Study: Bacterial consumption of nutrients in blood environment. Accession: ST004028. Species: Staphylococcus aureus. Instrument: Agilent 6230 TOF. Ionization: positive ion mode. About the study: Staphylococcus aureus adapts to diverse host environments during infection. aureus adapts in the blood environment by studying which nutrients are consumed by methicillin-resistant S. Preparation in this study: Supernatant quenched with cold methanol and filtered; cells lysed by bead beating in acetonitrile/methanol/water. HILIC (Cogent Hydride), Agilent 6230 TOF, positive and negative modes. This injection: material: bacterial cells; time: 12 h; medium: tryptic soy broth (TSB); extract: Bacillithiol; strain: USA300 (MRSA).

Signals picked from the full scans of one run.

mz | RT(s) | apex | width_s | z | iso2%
140.070 | 580 | 2.6e6 | 55 | 1 | 1
181.099 | 580 | 6.2e5 | 56 | - | -
198.115 | 583 | 4.2e5 | 54 | - | -
378.177 | 583 | 5.8e4 | 46 | - | -
182.107 | 584 | 5.7e4 | 64 | - | -
367.245 | 585 | 2.5e5 | 71 | - | -
477.212 | 586 | 9.2e4 | 24 | 1 | 13
101.075 | 587 | 7.1e4 | 76 | - | -
261.095 | 589 | 2.5e5 | 49 | 1 | -
302.121 | 590 | 1.3e5 | 51 | 1 | -
499.194 | 590 | 9.8e4 | 27 | 1 | 14
521.175 | 590 | 6.0e4 | 43 | - | -
319.137 | 591 | 1.0e5 | 50 | - | -
235.127 | 591 | 7.2e4 | 14 | - | -
295.145 | 591 | 5.6e4 | 13 | 1 | -
374.187 | 592 | 1.4e5 | 17 | 1 | -
257.106 | 593 | 8.8e4 | 11 | 1 | -
368.248 | 595 | 6.4e4 | 71 | 1 | -
353.229 | 598 | 7.7e4 | 69 | 1 | -
130.160 | 600 | 3.4e5 | 137 | - | -
115.123 | 600 | 6.4e4 | 77 | - | -
183.084 | 600 | 5.4e4 | 74 | - | -
74.097 | 601 | 1.1e6 | 78 | 1 | -
256.174 | 603 | 5.6e4 | 66 | - | -
196.109 | 603 | 5.1e4 | 13 | - | -
381.193 | 607 | 1.2e5 | 11 | 1 | -
489.216 | 610 | 5.3e4 | 59 | - | -
205.065 | 612 | 1.0e5 | 71 | - | -
732.643 | 613 | 1.8e5 | 12 | 1 | 16
208.111 | 613 | 6.3e4 | 13 | - | -
131.118 | 614 | 8.8e4 | 59 | - | -
247.173 | 615 | 9.5e4 | 66 | - | -
340.130 | 617 | 1.0e5 | 11 | - | -
263.107 | 617 | 6.6e4 | 71 | - | -
246.092 | 618 | 9.1e4 | 70 | 1 | -
713.599 | 619 | 1.3e5 | 11 | 1 | 14
830.676 | 619 | 9.8e4 | 12 | 1 | 17
691.618 | 620 | 3.5e5 | 10 | 1 | 13
808.694 | 620 | 6.8e4 | 11 | 1 | 19
439.198 | 622 | 1.2e5 | 9 | - | -
383.154 | 623 | 1.7e5 | 109 | - | -
664.582 | 623 | 1.4e5 | 9 | 1 | 13
413.183 | 625 | 6.9e4 | 10 | 1 | 6
623.555 | 626 | 8.6e4 | 12 | 1 | 10
152.120 | 629 | 2.1e5 | 15 | 1 | -
147.107 | 631 | 5.2e4 | 126 | - | -
221.191 | 636 | 2.2e5 | 23 | 1 | -
104.107 | 640 | 2.2e7 | 25 | 1 | -
243.190 | 640 | 1.7e6 | 13 | 1 | 34
207.211 | 640 | 3.0e5 | 11 | 1 | -
445.313 | 640 | 8.8e4 | 14 | 1 | 9
58.065 | 640 | 5.2e4 | 24 | - | -
60.080 | 642 | 1.9e5 | 113 | 1 | -
321.207 | 645 | 1.3e5 | 19 | 1 | 3
134.119 | 653 | 8.6e4 | 144 | - | -
391.177 | 654 | 1.9e5 | 6 | 1 | -
409.188 | 656 | 6.6e4 | 6 | 1 | -
231.176 | 658 | 9.9e4 | 7 | 1 | -
247.172 | 659 | 1.5e5 | 39 | 1 | -
181.103 | 660 | 1.6e5 | 55 | - | -
223.080 | 660 | 1.1e5 | 6 | - | -
140.073 | 661 | 5.8e5 | 47 | - | -
462.214 | 661 | 2.4e5 | 6 | 1 | 4
368.187 | 661 | 7.0e4 | 6 | - | -
268.108 | 662 | 3.0e5 | 6 | 1 | 2
198.117 | 663 | 8.9e4 | 40 | - | -
190.049 | 663 | 7.9e4 | 65 | - | -
131.118 | 668 | 1.4e5 | 42 | - | -
339.146 | 668 | 7.3e4 | 6 | - | -
310.158 | 669 | 6.1e4 | 5 | - | -
325.130 | 673 | 1.6e5 | 6 | 1 | -
302.213 | 673 | 5.5e4 | 6 | 1 | -
230.191 | 676 | 1.9e5 | 7 | 1 | -
304.156 | 676 | 5.4e4 | 5 | - | -
397.188 | 677 | 2.3e5 | 5 | 1 | 4
318.174 | 679 | 1.4e5 | 5 | - | -
424.199 | 688 | 4.8e5 | 5 | 1 | -
142.135 | 690 | 1.2e5 | 7 | - | -
495.235 | 691 | 9.0e4 | 5 | 1 | 7
90.976 | 692 | 1.2e5 | 65 | - | -
283.077 | 692 | 1.1e5 | 48 | - | -
324.104 | 692 | 5.6e4 | 49 | 1 | -
735.407 | 694 | 1.9e5 | 7 | 1 | 12
713.425 | 694 | 1.2e5 | 7 | 1 | 11
198.162 | 694 | 5.7e4 | 9 | - | -
132.004 | 695 | 7.4e4 | 64 | - | -
173.033 | 695 | 5.6e4 | 65 | - | -
274.182 | 695 | 5.1e4 | 6 | 1 | -
156.079 | 698 | 1.1e6 | 6 | 1 | -
178.062 | 698 | 2.2e5 | 6 | - | -
149.130 | 700 | 1.9e5 | 60 | - | -
555.370 | 702 | 7.0e4 | 7 | 1 | -
413.225 | 702 | 6.3e4 | 6 | 1 | -
175.123 | 703 | 1.6e6 | 5 | 1 | -
200.180 | 703 | 2.6e5 | 8 | 1 | -
260.167 | 703 | 1.5e5 | 7 | - | -
133.098 | 705 | 9.3e5 | 6 | - | -
116.071 | 705 | 1.0e5 | 6 | - | -
371.204 | 705 | 5.7e4 | 4 | - | -
229.160 | 708 | 2.2e5 | 18 | 1 | 2
